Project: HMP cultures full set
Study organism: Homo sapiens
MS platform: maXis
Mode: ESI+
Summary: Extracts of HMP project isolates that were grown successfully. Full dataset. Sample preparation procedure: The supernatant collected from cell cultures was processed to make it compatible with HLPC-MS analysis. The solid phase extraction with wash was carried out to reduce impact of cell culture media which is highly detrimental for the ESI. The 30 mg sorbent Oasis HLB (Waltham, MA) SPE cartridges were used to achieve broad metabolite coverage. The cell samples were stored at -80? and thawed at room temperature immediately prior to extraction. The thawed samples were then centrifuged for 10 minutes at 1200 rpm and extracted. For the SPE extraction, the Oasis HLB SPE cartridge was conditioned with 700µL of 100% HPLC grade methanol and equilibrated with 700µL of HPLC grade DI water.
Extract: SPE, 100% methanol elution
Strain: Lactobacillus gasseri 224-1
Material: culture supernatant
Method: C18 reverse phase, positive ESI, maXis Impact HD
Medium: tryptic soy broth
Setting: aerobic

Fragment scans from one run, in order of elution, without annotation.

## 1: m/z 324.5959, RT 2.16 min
86.0719 (46), 116.0407 (71), 120.0509 (60), 129.0703 (45), 130.0339 (57), 138.0202 (43), 183.1099 (100), 185.1234 (55), 211.0974 (71), 302.0857 (79)

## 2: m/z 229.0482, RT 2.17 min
125.0379 (10), 181.0542 (100), 182.0567 (9), 229.0482 (10)

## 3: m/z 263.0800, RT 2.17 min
103.0249 (5), 116.0392 (77), 117.0414 (4), 120.0488 (100), 121.0515 (7), 263.0797 (26)

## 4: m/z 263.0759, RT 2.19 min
103.0234 (6), 116.0376 (71), 117.0409 (4), 120.0470 (100), 121.0497 (8), 263.0755 (23)

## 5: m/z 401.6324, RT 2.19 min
84.0533 (36), 129.0665 (16), 130.0136 (13), 136.0390 (23), 147.0373 (30), 227.0470 (15), 244.0697 (100), 245.0732 (12), 299.1366 (25), 396.1671 (13)

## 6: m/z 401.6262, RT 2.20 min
84.0519 (41), 129.0653 (18), 130.0116 (12), 136.0365 (25), 147.0354 (29), 227.0445 (13), 244.0664 (100), 245.0683 (9), 299.1324 (21), 396.1627 (11)

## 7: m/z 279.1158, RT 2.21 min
84.0165 (6), 84.0516 (33), 86.0679 (22), 110.0375 (5), 116.0355 (100), 129.0647 (47), 208.1041 (6), 230.0901 (23), 231.0944 (4), 256.1006 (10)

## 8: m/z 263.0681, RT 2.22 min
103.0205 (4), 116.0341 (99), 117.0373 (5), 120.0433 (100), 121.0463 (8), 263.0684 (41)

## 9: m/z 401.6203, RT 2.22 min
84.0502 (37), 86.0656 (11), 91.0233 (16), 129.0639 (26), 130.0100 (15), 136.0347 (98), 147.0333 (34), 227.0394 (16), 244.0630 (100), 299.1272 (21)

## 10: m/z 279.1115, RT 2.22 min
84.0507 (52), 86.0664 (24), 116.0345 (100), 120.0411 (10), 129.0632 (61), 136.0334 (11), 185.1147 (8), 208.1017 (19), 230.0882 (21), 256.0965 (12)

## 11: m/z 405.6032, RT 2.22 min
84.0503 (9), 91.0233 (13), 119.0125 (13), 120.0442 (11), 129.0625 (21), 136.0348 (100), 147.0004 (12), 147.0329 (12), 181.0453 (12), 244.0627 (40)

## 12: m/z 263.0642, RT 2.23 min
103.0184 (4), 116.0325 (99), 117.0350 (5), 120.0416 (100), 121.0449 (8), 263.0642 (48)

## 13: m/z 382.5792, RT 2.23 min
84.0132 (31), 102.0197 (23), 110.0343 (60), 167.0315 (38), 195.0195 (28), 196.0029 (35), 217.0640 (21), 244.0956 (100), 259.0013 (27), 363.0759 (31)

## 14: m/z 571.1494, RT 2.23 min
86.0649 (4), 213.0246 (4), 215.0770 (21), 230.0474 (100), 231.0502 (10), 243.0645 (13), 329.0902 (8), 331.0678 (5), 342.1067 (6), 571.1486 (4)

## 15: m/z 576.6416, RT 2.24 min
110.0340 (24), 120.0416 (30), 217.0566 (55), 245.0585 (41), 266.0494 (22), 314.0824 (93), 331.0688 (41), 428.0954 (40), 575.1218 (100), 576.6410 (29)

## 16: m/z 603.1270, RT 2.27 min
136.0282 (11), 147.0263 (16), 169.0777 (10), 197.0643 (10), 233.0546 (7), 244.0519 (59), 245.0548 (6), 407.0657 (11), 504.0898 (6), 603.1268 (100)

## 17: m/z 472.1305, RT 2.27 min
127.0420 (29), 155.0299 (45), 169.0774 (69), 197.0646 (39), 268.0813 (29), 302.0755 (100), 339.1343 (73), 359.0807 (41), 367.1200 (51), 472.1288 (65)

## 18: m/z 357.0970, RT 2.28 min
84.0096 (51), 84.0456 (40), 86.0609 (100), 102.0151 (24), 115.0436 (21), 129.0552 (78), 130.0025 (25), 148.0077 (77), 226.0431 (69), 339.0922 (30)

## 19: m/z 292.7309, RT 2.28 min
84.0456 (100), 120.0358 (97), 129.0547 (58), 130.0383 (13), 147.0600 (28), 167.0233 (12), 181.0717 (13), 226.0811 (12), 240.0538 (24), 244.0842 (71)

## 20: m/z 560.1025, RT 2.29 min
86.0597 (9), 140.0186 (5), 203.0312 (20), 217.0422 (100), 218.0451 (12), 231.0164 (26), 330.0893 (7), 344.0647 (8), 560.1030 (3)

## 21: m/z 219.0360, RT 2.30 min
103.0158 (3), 120.0342 (100), 121.0373 (8), 128.0107 (5), 146.0418 (10), 174.0280 (8), 191.0494 (21), 219.0357 (63)

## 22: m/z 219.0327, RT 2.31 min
91.0127 (5), 103.0117 (6), 120.0324 (100), 121.0355 (4), 128.0066 (3), 146.0403 (12), 191.0483 (16), 219.0326 (71)

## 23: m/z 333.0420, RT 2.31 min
86.0582 (93), 106.0054 (20), 116.0241 (18), 136.0227 (100), 185.0210 (21), 196.0449 (23), 201.0497 (31), 203.0287 (67), 229.0345 (91), 300.0497 (79)

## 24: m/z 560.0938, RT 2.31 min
86.0583 (17), 129.0518 (8), 203.0281 (14), 217.0387 (100), 218.0460 (9), 231.0127 (24), 244.0413 (9), 330.0857 (7), 344.0596 (13), 560.0981 (6)

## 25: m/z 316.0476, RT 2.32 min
104.0085 (19), 112.0397 (17), 183.0532 (21), 188.0213 (26), 200.0742 (21), 213.0065 (16), 229.0679 (41), 255.0135 (10), 272.0328 (100), 273.0339 (11)

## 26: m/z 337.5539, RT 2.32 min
129.9966 (19), 136.0206 (12), 143.0606 (73), 147.0175 (21), 171.0456 (15), 227.0167 (12), 233.0403 (20), 244.0369 (100), 245.0398 (11), 261.0255 (14)

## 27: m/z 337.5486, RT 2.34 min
84.0045 (9), 129.9947 (19), 136.0184 (13), 143.0582 (75), 147.0154 (21), 171.0432 (17), 227.0133 (12), 233.0369 (21), 244.0334 (100), 261.0216 (14)

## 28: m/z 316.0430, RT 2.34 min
84.0046 (31), 84.0412 (27), 120.0286 (44), 129.0478 (62), 129.9947 (21), 183.0501 (21), 200.0692 (32), 229.0653 (26), 240.0405 (19), 272.0293 (100)

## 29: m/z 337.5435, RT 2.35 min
84.0026 (10), 129.9923 (21), 136.0166 (15), 143.0558 (76), 147.0132 (20), 171.0406 (16), 233.0328 (20), 244.0298 (100), 245.0315 (11), 261.0181 (13)

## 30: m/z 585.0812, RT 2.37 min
86.0532 (13), 131.0581 (7), 183.0334 (4), 199.0219 (11), 227.0067 (11), 229.0211 (7), 242.0480 (12), 344.0381 (100), 345.0405 (17), 585.0806 (9)

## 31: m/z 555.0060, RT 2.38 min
120.0234 (17), 136.0125 (15), 147.0087 (18), 183.0674 (13), 211.0507 (15), 244.0224 (100), 245.0066 (90), 246.0089 (9), 283.0215 (8), 553.0963 (71)

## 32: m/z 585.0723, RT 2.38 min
86.0520 (13), 131.0569 (6), 199.0191 (10), 227.0037 (10), 229.0176 (7), 242.0439 (14), 314.0347 (3), 344.0333 (100), 345.0352 (18), 585.0732 (8)

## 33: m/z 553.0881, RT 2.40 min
120.0215 (17), 129.9868 (8), 136.0102 (16), 147.0064 (20), 183.0643 (13), 211.0475 (15), 244.0186 (100), 245.0025 (83), 283.0163 (9), 553.0883 (77)

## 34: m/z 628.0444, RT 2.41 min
120.0202 (4), 127.0237 (7), 155.0071 (13), 186.0353 (8), 243.0221 (5), 245.0003 (5), 283.9938 (13), 415.0298 (100), 416.0328 (19), 628.0439 (9)

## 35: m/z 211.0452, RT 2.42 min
86.0495 (14), 98.0080 (6), 114.0332 (2), 138.0600 (6), 152.9927 (2), 153.9991 (11), 155.0043 (1), 155.0798 (4), 183.0624 (11), 211.0456 (100)

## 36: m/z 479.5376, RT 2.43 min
147.0409 (23), 167.0017 (56), 185.0039 (27), 211.0453 (59), 217.0320 (23), 232.9868 (48), 244.0527 (100), 245.0362 (27), 366.0174 (20), 375.0195 (24)

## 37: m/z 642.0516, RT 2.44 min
115.0282 (12), 136.0084 (8), 198.0310 (12), 226.0127 (30), 244.9998 (21), 355.0002 (10), 472.0237 (100), 473.0266 (23), 525.0272 (11), 642.0504 (17)

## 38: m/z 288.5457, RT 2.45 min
86.0494 (25), 95.0092 (5), 110.0145 (100), 111.0167 (7), 116.0115 (75), 178.0489 (22), 223.0506 (45), 224.0523 (5), 251.0333 (44), 252.0362 (7)

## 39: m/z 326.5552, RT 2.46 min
86.0494 (38), 129.9852 (17), 147.0048 (26), 169.0523 (22), 185.0773 (46), 197.0352 (16), 213.0601 (18), 226.9964 (16), 244.0157 (100), 310.0691 (14)

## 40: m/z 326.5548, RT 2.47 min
86.0495 (37), 129.9846 (15), 147.0047 (24), 169.0524 (22), 185.0769 (41), 197.0358 (15), 213.0594 (17), 226.9966 (16), 244.0155 (100), 310.0695 (14)

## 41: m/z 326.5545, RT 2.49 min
86.0493 (39), 129.9844 (15), 147.0047 (24), 169.0518 (26), 185.0763 (43), 197.0352 (15), 213.0592 (15), 226.9965 (16), 244.0152 (100), 310.0692 (13)

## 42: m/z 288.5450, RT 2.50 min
86.0492 (28), 110.0144 (100), 111.0165 (6), 116.0114 (87), 117.0137 (5), 178.0485 (22), 223.0504 (45), 224.0521 (5), 251.0331 (59), 252.0356 (8)

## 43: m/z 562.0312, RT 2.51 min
103.9987 (13), 130.0215 (9), 175.0227 (8), 185.0036 (10), 203.0069 (7), 229.0470 (100), 230.0497 (12), 315.9863 (8), 360.0272 (13), 562.0291 (5)

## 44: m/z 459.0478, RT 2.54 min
98.0076 (5), 125.9908 (5), 169.0515 (41), 197.0347 (72), 198.0375 (7), 263.0161 (46), 264.0190 (7), 360.0245 (100), 361.0275 (20), 459.0476 (31)

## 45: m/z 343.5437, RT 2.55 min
112.0294 (15), 120.0196 (10), 127.0221 (10), 142.0271 (33), 156.0192 (17), 169.0269 (20), 186.0458 (15), 214.0283 (35), 229.0470 (100), 230.0507 (12)

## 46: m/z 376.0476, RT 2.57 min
86.0489 (3), 120.0191 (34), 217.0297 (17), 229.0460 (100), 230.0486 (10), 245.0126 (17), 376.0479 (30)

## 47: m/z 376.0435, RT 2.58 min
86.0477 (4), 120.0179 (43), 217.0276 (19), 229.0434 (100), 230.0460 (10), 244.0100 (3), 245.0100 (17), 376.0430 (31)

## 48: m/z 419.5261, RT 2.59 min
155.0034 (25), 183.0587 (11), 212.9835 (13), 217.0277 (24), 230.0017 (100), 245.0099 (13), 252.0119 (10), 337.0620 (36), 365.0444 (29), 399.0122 (13)

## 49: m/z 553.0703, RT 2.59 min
86.0475 (4), 155.0400 (6), 200.0410 (13), 228.0236 (6), 229.0433 (32), 230.0455 (4), 263.0120 (6), 326.0512 (100), 327.0539 (17), 360.0202 (9)

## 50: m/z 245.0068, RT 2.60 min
98.0048 (8), 120.0163 (40), 121.0195 (3), 152.9858 (3), 153.9941 (21), 154.9969 (2), 172.0241 (3), 217.0257 (7), 245.0068 (100)

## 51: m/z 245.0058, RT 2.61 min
98.0051 (15), 120.0158 (54), 121.0182 (5), 126.0133 (2), 152.9866 (3), 153.9937 (34), 154.9969 (3), 172.0259 (4), 217.0248 (6), 245.0057 (100)

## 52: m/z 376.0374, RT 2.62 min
86.0459 (4), 116.0072 (4), 120.0157 (41), 121.0170 (4), 136.0036 (4), 217.0236 (20), 229.0396 (100), 230.0427 (10), 245.0057 (19), 376.0374 (32)

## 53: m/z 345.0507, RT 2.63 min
86.0464 (36), 110.0110 (100), 116.0073 (77), 165.9751 (17), 178.0428 (27), 223.0437 (50), 229.0404 (49), 234.0058 (11), 251.0256 (85), 252.0288 (14)

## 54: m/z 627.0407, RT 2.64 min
120.0158 (8), 127.0186 (16), 155.0011 (26), 217.0244 (16), 229.0398 (55), 245.0063 (9), 286.0344 (19), 383.0400 (100), 384.0433 (20), 627.0413 (90)

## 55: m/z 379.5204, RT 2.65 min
101.9975 (43), 118.0221 (100), 120.0158 (45), 143.0423 (71), 171.0248 (44), 217.0238 (86), 226.9890 (48), 245.0057 (71), 268.0320 (52), 344.0114 (77)

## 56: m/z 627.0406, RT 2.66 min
127.0186 (14), 155.0011 (26), 217.0242 (17), 229.0397 (47), 245.0056 (10), 286.0332 (15), 360.0138 (8), 383.0396 (100), 384.0421 (22), 627.0408 (93)

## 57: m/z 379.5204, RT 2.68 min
118.0220 (100), 120.0160 (36), 143.0430 (40), 171.0239 (42), 217.0239 (80), 226.9888 (72), 229.0025 (37), 245.0074 (59), 268.0318 (39), 344.0131 (49)

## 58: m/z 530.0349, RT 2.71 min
86.0463 (5), 120.0156 (7), 127.0186 (24), 155.0000 (20), 229.0394 (100), 230.0418 (12), 274.0174 (5), 302.0000 (10), 376.0370 (7), 530.0343 (15)

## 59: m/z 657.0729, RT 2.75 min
120.0164 (3), 171.0608 (14), 197.0292 (4), 199.0431 (11), 263.0080 (46), 264.0114 (7), 360.0135 (100), 361.0169 (23), 459.0344 (11), 657.0723 (11)

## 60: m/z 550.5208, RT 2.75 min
136.0041 (33), 155.0011 (20), 217.0247 (17), 229.0384 (17), 229.9986 (100), 230.9836 (20), 235.0270 (21), 326.0471 (17), 337.0570 (18), 365.0381 (18)
